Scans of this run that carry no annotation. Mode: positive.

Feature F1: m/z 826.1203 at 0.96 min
188.0705[27%]
189.0720[3%]
205.0977[15%]
206.0997[3%]
622.0297[100%]
623.0305[16%]
624.0361[3%]

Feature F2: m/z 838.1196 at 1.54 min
144.0807[11%]
217.0971[25%]
218.1000[4%]
622.0286[100%]
623.0302[15%]

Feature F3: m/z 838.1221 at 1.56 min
144.0804[14%]
217.0973[25%]
218.0993[3%]
622.0288[100%]
623.0327[16%]
624.0343[2%]

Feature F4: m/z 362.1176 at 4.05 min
129.0685[2%]
143.0731[4%]
156.0805[100%]
157.0814[14%]
183.0923[5%]
185.1064[3%]
200.0707[3%]
229.0972[92%]
230.1004[10%]

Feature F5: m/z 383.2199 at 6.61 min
126.0220[5%]
383.2191[100%]

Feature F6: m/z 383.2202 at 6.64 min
145.0990[5%]
383.2184[100%]

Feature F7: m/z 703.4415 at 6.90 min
184.0736[3%]
341.2098[15%]
342.2079[2%]
357.1637[4%]
363.2143[36%]
364.2176[10%]
383.2202[100%]
384.2220[23%]
385.2330[14%]
386.2373[4%]

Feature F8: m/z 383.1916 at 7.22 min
97.9677[6%]
209.0477[10%]
227.0599[22%]
228.0683[9%]
266.0841[6%]
268.0916[8%]
365.1798[100%]
366.1800[24%]
367.1842[7%]
383.1883[64%]

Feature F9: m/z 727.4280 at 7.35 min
184.0743[7%]
339.2920[4%]
365.1801[100%]
366.1816[25%]
367.1861[3%]
367.2291[3%]
383.1903[69%]
384.1950[15%]
385.1960[4%]
389.2083[3%]

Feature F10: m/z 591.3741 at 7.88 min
315.1632[100%]
316.1678[18%]
317.1711[2%]
333.1737[39%]
334.1782[8%]

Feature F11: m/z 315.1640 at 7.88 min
97.9678[7%]
133.9877[5%]
149.0590[5%]
155.0357[6%]
185.0484[8%]
197.0516[5%]
203.0591[5%]
215.0603[8%]
225.0818[9%]
315.1635[100%]

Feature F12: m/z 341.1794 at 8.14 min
129.9937[2%]
166.0181[3%]
183.0351[3%]
189.0436[4%]
201.0430[5%]
211.0663[3%]
223.0647[3%]
229.0734[3%]
241.0773[7%]
341.1790[100%]

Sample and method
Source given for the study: food metagenome
Instrument: maXis
Method: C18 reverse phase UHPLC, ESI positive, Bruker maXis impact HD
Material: Squid_raw
Setting: solid material, frozen
Extract: ethanol-water (19:1)
Project: GFOP - Food - Beverage - Data set 1
Tags: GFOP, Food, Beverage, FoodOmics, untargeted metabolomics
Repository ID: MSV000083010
